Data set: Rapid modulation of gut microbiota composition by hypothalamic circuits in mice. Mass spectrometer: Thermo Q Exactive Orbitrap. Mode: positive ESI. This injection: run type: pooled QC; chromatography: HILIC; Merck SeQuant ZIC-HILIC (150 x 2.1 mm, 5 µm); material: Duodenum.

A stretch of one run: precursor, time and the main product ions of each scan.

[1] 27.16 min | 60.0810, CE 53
60.0811 100
60.0447 8
60.0559 1

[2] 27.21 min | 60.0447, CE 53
53.7630 100

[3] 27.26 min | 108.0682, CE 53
62.9998 100
67.0420 34
56.6011 32
64.6327 31
58.8864 30
59.6722 29
64.8260 29
54.0898 28
63.1315 27

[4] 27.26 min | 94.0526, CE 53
92.0036 100
57.9070 58
83.6569 53

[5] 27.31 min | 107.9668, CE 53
62.9998 100
72.0810 27
66.0339 25

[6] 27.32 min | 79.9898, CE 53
52.0188 100
62.3499 64
60.0113 61
75.9363 61
69.5193 61
50.1381 58
68.3608 58

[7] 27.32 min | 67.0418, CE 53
60.7170 100
53.8605 99

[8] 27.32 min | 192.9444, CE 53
152.0648 100
189.2385 85
144.0330 81
91.0306 73

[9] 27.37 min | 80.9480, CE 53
54.0343 100
53.9979 41

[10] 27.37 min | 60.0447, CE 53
58.1231 100
54.6515 90
52.3301 79

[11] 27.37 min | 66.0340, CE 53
66.0341 100
62.4023 3
60.5414 3
51.3764 2

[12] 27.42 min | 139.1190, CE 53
92.1104 100
92.0027 55
121.0396 41
76.9680 26

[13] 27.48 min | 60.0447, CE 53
60.0811 100
60.0447 10

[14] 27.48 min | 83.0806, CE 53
74.0965 100
60.8924 64
52.9677 57

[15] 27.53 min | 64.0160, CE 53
64.0184 100
59.5018 29
60.1899 24
56.7562 23

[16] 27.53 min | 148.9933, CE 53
107.9669 100
75.0934 91
136.1742 87

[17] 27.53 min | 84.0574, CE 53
56.0498 100
68.9773 68
77.0754 67
53.9466 58

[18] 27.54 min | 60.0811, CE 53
60.0811 100
60.0447 11

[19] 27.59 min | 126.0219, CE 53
86.3357 100
65.5223 99
77.7936 98
80.4189 95
52.1714 95
76.2757 95
55.8014 87

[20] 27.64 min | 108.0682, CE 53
63.0001 100
101.7319 33
104.3137 30
67.2946 28
63.3312 25

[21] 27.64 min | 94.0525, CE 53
52.0187 100
62.0049 42
67.0418 39

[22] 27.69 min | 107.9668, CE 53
62.9998 100
92.0036 57
66.0339 47

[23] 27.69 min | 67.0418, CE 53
50.0372 100
55.3149 87
57.1657 84

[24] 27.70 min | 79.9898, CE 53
66.0964 100
74.1172 97
53.0024 95
52.0185 94
51.1452 84

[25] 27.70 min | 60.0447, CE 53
55.6272 100

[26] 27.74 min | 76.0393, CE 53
58.0654 100
61.2553 25

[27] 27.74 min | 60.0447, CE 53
50.5939 100

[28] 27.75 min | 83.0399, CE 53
50.1795 100
74.0274 96
64.0593 92
51.1987 92
58.5592 83

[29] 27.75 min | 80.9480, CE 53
54.0342 100
53.9979 42

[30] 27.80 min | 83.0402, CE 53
60.2734 100
60.0566 93
63.9475 91
70.5097 88

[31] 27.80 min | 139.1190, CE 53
92.1104 100
92.0023 67
121.0401 48
122.8832 26

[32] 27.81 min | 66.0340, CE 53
66.0341 100
62.3360 4

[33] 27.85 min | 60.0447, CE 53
60.0811 100
60.0447 10

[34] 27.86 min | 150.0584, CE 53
56.0498 100
61.0109 91
104.0531 49

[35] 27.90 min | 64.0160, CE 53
64.0183 100
55.8771 24
59.1657 24

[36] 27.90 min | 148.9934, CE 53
86.7096 100
92.0023 80
76.1678 69
59.6331 68

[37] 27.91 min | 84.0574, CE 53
56.0499 100
78.7586 51
77.1719 43
50.1494 38

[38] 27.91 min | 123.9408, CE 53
77.0913 100

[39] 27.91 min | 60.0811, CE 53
60.0811 100
60.0447 10

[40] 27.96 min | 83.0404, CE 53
74.0965 100
73.9422 36
59.0494 33

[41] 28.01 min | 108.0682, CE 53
62.9998 100
72.0810 39

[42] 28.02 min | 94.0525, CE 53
52.0188 100
94.0525 52
67.0420 43

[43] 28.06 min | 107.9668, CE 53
62.9997 100
72.0808 56
65.9072 38

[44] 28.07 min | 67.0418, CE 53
52.0620 100

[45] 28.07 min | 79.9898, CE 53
52.1414 100

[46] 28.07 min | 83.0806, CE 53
78.5890 100
63.6813 95
53.6543 72

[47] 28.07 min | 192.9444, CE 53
152.0654 100
152.1371 72
65.8815 65
62.9454 56

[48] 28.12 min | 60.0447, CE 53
57.7377 100

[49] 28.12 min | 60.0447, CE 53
51.4866 100
50.7733 99
54.1367 97

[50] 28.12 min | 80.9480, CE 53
54.0343 100
53.9979 43

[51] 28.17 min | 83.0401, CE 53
59.8768 100
80.9608 98
71.2597 93
67.7536 89

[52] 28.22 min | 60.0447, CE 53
60.0811 100
60.0447 16

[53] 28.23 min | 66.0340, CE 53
66.0340 100
58.9399 4
58.5044 3
52.1094 3

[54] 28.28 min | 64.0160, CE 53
64.0186 100

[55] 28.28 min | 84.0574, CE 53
56.0498 100
53.0026 53

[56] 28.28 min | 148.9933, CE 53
107.9673 100
63.2968 74
108.0451 74
60.7190 70
83.2771 63
68.7891 63
62.3929 58
63.7248 58

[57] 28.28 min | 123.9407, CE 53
77.0913 100
86.6401 35
108.2539 34
95.5462 30
52.7622 29
88.6115 28
52.1972 25

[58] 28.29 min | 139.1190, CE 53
92.1103 100
121.0401 43
73.9571 25

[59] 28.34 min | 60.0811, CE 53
60.0811 100
60.0447 16

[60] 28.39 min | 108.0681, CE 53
63.0000 100
52.9050 60
61.9191 42

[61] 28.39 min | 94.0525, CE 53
52.0185 100
92.0031 84
94.0526 80
50.0273 54

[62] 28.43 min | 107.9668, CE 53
62.9998 100
97.9259 33
51.9134 27

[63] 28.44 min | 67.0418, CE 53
67.0417 100
55.5833 71
63.2033 64
61.5101 58
59.3440 56
52.5178 55

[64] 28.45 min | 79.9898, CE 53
68.3960 100
50.7085 98
69.6520 95
73.8654 92
66.5562 91
62.3583 84

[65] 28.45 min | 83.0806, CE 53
83.0608 100

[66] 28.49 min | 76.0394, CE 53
58.0655 100
55.2938 19
60.3334 18
62.9828 17
54.2240 16

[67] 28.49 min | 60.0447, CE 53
57.4888 100
54.1000 87

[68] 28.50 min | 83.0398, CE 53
52.8989 100
67.0476 100
57.0387 95

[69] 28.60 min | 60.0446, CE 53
60.0811 100
60.0447 18

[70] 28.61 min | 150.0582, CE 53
61.0109 100
56.0498 72
104.0531 51
93.0573 31
133.0323 31

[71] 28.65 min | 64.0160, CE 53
64.0184 100
54.3018 58
57.4099 47

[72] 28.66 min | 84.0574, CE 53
56.0497 100
53.0026 62

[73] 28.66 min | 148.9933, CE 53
92.0029 100
107.9669 59
71.5096 38
136.7964 35
72.7389 34
80.9136 33
67.4577 33
67.8044 30
54.1213 30
53.4826 30

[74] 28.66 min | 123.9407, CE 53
77.0913 100
59.0680 35

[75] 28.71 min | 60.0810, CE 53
60.0811 100
60.0447 18

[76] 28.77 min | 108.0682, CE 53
62.9999 100
91.0900 40

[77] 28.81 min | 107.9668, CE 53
62.9999 100
67.9190 30

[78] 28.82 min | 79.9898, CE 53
80.0494 100

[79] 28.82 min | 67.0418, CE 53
53.4699 100

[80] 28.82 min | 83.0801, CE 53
65.0414 100
57.2203 98
51.3970 93

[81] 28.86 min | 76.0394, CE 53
58.0654 100

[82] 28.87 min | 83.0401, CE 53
50.6701 100
62.5197 95
76.1817 89
60.5449 85

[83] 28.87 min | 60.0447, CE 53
52.9484 100
53.5112 87
57.1472 86

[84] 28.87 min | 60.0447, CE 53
57.7790 100
54.9165 99
51.6294 96
51.1088 95
53.5849 91
56.8953 91
50.7074 90
54.8945 87
53.6510 87
50.8204 86

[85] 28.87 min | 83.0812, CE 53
74.0965 100
59.0494 23
56.0497 18
77.8954 16

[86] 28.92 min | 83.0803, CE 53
68.5758 100
74.4822 99
62.4805 97
74.3138 92
63.7682 90
62.4091 85

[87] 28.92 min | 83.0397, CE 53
75.8058 100
73.5103 100
51.3600 93
50.7471 93

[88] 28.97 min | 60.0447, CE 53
60.0811 100
60.0447 19
59.0183 1

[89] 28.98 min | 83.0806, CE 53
65.8241 100
66.1101 97
69.8478 95
77.0168 89

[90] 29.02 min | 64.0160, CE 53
64.0183 100
51.6598 45

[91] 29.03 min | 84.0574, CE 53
56.0498 100
53.0026 72

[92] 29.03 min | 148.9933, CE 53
92.0043 100
97.5562 61
91.9999 60
64.4692 57
73.2419 49
63.4271 45

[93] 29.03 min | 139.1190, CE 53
92.1103 100
121.0398 92
130.8524 43
92.0030 43

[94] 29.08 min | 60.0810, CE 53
60.0811 100
60.0447 21

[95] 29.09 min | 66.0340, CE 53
66.0341 100
56.2267 4
57.2552 4
50.1637 4

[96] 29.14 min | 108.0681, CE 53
62.9998 100
73.8152 36
51.1486 30
65.8282 27
53.8047 26
54.5051 23
53.7204 23

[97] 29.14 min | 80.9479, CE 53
54.0343 100
53.9979 46

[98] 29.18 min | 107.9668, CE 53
62.9999 100
72.0809 42
67.0417 41
54.0550 28

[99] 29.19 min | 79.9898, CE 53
61.5000 100
57.5433 93
51.8166 90
64.1519 88
50.9385 69

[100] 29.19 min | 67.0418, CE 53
57.2855 100
63.9530 99

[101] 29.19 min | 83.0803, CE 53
74.0966 100
57.3164 71
69.6751 70
79.2544 62

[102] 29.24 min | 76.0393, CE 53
58.0655 100
62.8428 24
73.5636 23
60.7878 23
57.3629 21

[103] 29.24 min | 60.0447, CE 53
54.4064 100
51.7804 91
53.7806 79

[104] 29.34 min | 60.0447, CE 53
60.0811 100
60.0447 22

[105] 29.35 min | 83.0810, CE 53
80.4174 100

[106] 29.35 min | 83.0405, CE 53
56.5014 100
62.9185 97

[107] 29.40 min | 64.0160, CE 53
64.0185 100

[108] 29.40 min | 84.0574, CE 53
56.0498 100
53.0025 100

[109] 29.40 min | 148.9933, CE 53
92.0022 100
107.9673 92
95.0224 70
53.0387 55

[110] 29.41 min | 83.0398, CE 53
68.7587 100
54.1034 97
62.2781 93
52.9628 90

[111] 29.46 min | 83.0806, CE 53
74.0966 100
61.0286 29
57.0703 18
56.0499 16

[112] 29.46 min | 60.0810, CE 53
60.0811 100
60.0447 20

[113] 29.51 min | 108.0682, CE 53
63.0001 100
72.0810 28
92.8970 28
55.9972 27
56.0347 25
52.0501 24

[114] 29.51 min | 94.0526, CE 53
92.0024 100
52.0186 98
83.7115 73
90.4868 73
60.2014 66
51.4040 64

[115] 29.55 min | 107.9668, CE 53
62.9999 100
72.0808 35

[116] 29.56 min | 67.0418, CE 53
55.9666 100
53.9513 94
51.7727 84

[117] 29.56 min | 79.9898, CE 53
60.0242 100

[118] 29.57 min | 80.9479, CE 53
54.0343 100
53.9979 49
